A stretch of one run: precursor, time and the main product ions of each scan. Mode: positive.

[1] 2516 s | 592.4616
strong (>30%): 584.654 575.475 574.729 532.353
medium (5-30%): 583.835 581.164 573.803 557.305 556.283 551.324 549.166 534.569 533.316 531.467 515.497 507.928 506.972 505.422 421.212 386.301 343.754 184.096

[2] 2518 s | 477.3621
strong (>30%): 460.321 459.434
medium (5-30%): 468.941 461.201 445.688 441.407 433.896 432.849 431.799 421.124 419.386 417.221 414.157 403.394 393.312 392.104 389.441 340.023 329.212 323.249
weak (<5%): 339.215 191.150

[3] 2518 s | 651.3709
strong (>30%): 363.167 307.105 251.043 184.070 159.078
medium (5-30%): 185.074 147.078 131.084 107.048
weak (<5%): 651.370 419.229 177.089 133.062 131.048 119.084 91.053

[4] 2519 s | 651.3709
strong (>30%): 419.223 363.131
medium (5-30%): 633.387 595.402 475.358 307.088 184.019
weak (<5%): 634.420 620.530 593.402 158.979

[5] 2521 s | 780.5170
strong (>30%): 721.466 597.476 184.070
medium (5-30%): 146.979
weak (<5%): 737.453 720.392 609.840 575.488 562.245 410.372 186.075 185.074

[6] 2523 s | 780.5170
strong (>30%): 721.503
medium (5-30%): 720.372 682.694 639.610 597.603 184.123
weak (<5%): 763.680 737.613 736.661 724.478 722.604 668.467 657.893 595.392

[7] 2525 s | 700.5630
strong (>30%): 682.557
medium (5-30%): 683.176 615.380 538.586 520.599 184.065
weak (<5%): 683.798 665.676 641.338 640.375 610.937 602.619 413.334

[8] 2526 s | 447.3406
strong (>30%): 431.236 429.397 391.266 307.263 289.185 141.089
medium (5-30%): 430.261 419.219 415.379 411.334 404.851 402.778 386.921 371.189 366.129 351.094 328.158 312.271 167.103 149.052 139.117 85.120

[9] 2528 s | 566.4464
strong (>30%): 549.364 548.282 510.199
medium (5-30%): 558.959 557.342 531.321 530.332 523.337 507.244 505.967 490.669 489.467 481.745 445.468 435.321 429.323 372.015 368.361 356.083 311.214 296.264 184.056

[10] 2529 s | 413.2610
strong (>30%): 395.329 301.161 269.175 255.247
medium (5-30%): 396.248 381.230 377.329 371.306 355.155 353.176 338.846 327.991 325.141 321.173 314.988 313.132 287.239 283.197 273.193 189.028 141.155 129.111

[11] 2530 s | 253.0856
strong (>30%): 229.920 195.033 168.982 116.966 108.925
medium (5-30%): 239.916 235.165 211.026 195.097 193.000 150.954 132.961 126.935 123.116 109.100 95.084
weak (<5%): 235.201 217.192 207.208 196.167 121.099 98.983

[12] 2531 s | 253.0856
strong (>30%): 235.107 210.962 194.951 193.065
medium (5-30%): 217.130 207.128 175.032 169.037
weak (<5%): 236.180 211.884 209.208 199.159 196.982 189.227 181.118 153.075 151.195 135.136 111.149

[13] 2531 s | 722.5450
strong (>30%): 722.543
medium (5-30%): 184.071
weak (<5%): 185.074 133.084

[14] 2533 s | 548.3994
strong (>30%): 394.399 376.389
medium (5-30%): 548.398 530.389 474.364 155.008

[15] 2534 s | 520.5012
strong (>30%): 264.264
medium (5-30%): 282.275 252.265
weak (<5%): 520.504 431.039 256.259 171.135 133.084

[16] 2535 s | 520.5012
strong (>30%): 503.398 502.673 264.211
medium (5-30%): 490.495 462.385 282.289
weak (<5%): 511.733 504.289 492.339 479.031 478.291 461.390 459.557 369.103 333.331 171.174

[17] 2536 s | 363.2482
strong (>30%): 247.007
medium (5-30%): 345.168 305.088 303.178 265.183 195.146 148.990
weak (<5%): 346.163 327.156 321.157 317.204 245.020 223.130 217.271

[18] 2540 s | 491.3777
strong (>30%): 474.328 473.363
medium (5-30%): 482.721 471.212 456.534 455.231 453.687 447.212 435.311 433.485 430.788 428.310 417.397 415.239 407.009 403.233 392.688 371.278 341.099 289.285 253.176 235.079

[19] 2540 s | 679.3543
strong (>30%): 184.071
medium (5-30%): 679.360 568.312 529.924 501.715 447.150 291.223 289.852 287.153 246.071 206.994 206.125 206.037 185.074 175.198 133.084 112.980 104.105

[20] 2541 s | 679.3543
strong (>30%): 662.531 661.311
medium (5-30%): 649.479 620.677 618.936 581.568 561.343 523.245 444.448 443.397 388.140 184.037
weak (<5%): 636.406 548.725 541.444 485.281 367.220 351.230 336.117 267.104 265.189 221.213

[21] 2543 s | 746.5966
strong (>30%): 183.980
medium (5-30%): 746.602 729.590 728.602 605.468 547.457 383.338 364.204
weak (<5%): 727.921 711.245 703.578 701.417 686.454 661.746 648.517 623.579 410.296

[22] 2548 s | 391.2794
strong (>30%): 279.106 148.936 113.125
medium (5-30%): 373.333 261.068 166.960
weak (<5%): 251.071

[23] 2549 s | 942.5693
strong (>30%): 925.805 924.537 923.623 906.554 899.784 883.577 882.612 862.421 857.459 851.503 844.557 824.628 780.457
medium (5-30%): 904.569 879.772 858.241 849.487 842.651 820.668 781.071 614.409 321.395

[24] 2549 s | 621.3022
strong (>30%): 621.300 433.148
medium (5-30%): 509.178 453.116 377.086 335.173 279.111 271.202 223.048 215.140 147.115
weak (<5%): 565.243 397.054 321.025 295.105 244.994 243.171 241.192 213.160 193.038 159.078 121.100

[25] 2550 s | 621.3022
strong (>30%): 565.265 509.189
medium (5-30%): 433.131 335.164 279.028 271.196 241.143
weak (<5%): 453.096 377.093 243.198 215.097

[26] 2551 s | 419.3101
strong (>30%): 293.057 275.104 127.117
medium (5-30%): 401.266 274.194 148.987 85.051
weak (<5%): 402.312 289.180 261.177

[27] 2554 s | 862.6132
strong (>30%): 844.716 775.649 677.715
medium (5-30%): 845.743 819.314 812.742 803.716 787.614 764.870 759.613 734.895 726.481 713.613 709.634 655.630 578.306 542.372 520.557 505.438 343.033 342.099 301.226

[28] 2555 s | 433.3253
strong (>30%): 149.021 98.983
medium (5-30%): 210.946 208.950
weak (<5%): 307.975 281.115 238.834 189.207 167.031 107.136

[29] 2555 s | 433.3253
strong (>30%): 322.908 320.912 307.250 289.127 275.089 141.059 127.066
medium (5-30%): 415.428 321.930 318.908 293.232 210.932 208.911 149.022 85.080
weak (<5%): 416.374 323.892 320.247

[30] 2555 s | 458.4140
strong (>30%): 458.414 325.306 174.146
medium (5-30%): 440.404 156.136
weak (<5%): 116.105 98.095

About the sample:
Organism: Homo sapiens
Mass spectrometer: LTQ Orbitrap Velos
Preparation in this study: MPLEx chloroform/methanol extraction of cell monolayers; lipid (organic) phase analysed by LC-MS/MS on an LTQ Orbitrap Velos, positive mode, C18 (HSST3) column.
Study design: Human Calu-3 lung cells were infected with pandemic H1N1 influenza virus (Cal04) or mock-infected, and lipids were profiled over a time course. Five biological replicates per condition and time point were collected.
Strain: Calu-3
Time: 0 h
Extract: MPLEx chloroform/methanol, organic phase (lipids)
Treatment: mock infection
Material: cultured lung cells, lipid extract
Method: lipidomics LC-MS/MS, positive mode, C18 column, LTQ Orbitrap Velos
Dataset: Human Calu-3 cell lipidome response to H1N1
